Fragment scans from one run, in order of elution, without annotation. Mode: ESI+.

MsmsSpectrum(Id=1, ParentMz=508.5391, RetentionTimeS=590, productMz=[508.541, 506.264, 506.013, 505.224, 480.525, 473.441, 436.460, 348.112, 322.768, 284.288, 284.117, 281.118, 271.321, 271.273, 265.184, 257.263, 256.264, 254.230, 254.035, 177.105, 166.091, 115.071], RelativeIntensity=[100, 3, 1, 1, 1, 1, 3, 2, 1, 2, 2, 3, 3, 3, 2, 2, 6, 6, 3, 2, 2, 3])

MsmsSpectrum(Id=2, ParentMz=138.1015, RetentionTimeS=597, productMz=[138.104, 121.074, 97.953], RelativeIntensity=[100, 15, 32])

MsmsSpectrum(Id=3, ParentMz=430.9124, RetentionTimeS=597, productMz=[372.190, 359.360, 350.121, 332.137, 296.867, 294.936, 293.056, 268.058, 244.106, 228.956, 228.032, 226.951, 205.015, 158.972, 158.957], RelativeIntensity=[6, 3, 6, 8, 10, 10, 5, 4, 8, 8, 7, 100, 9, 12, 8])

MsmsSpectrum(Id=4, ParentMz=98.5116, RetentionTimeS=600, productMz=[97.006, 90.942, 88.006, 87.005, 86.995, 79.990], RelativeIntensity=[76, 59, 100, 71, 63, 52])

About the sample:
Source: Staphylococcus epidermidis
Mass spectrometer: maXis
Setting: healthy human skin isolate
Medium: Tryptic Soy Broth
Extract: methanol
Material: bacterial culture supernatant extract
Data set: Staphylococcus healthy skin isolates
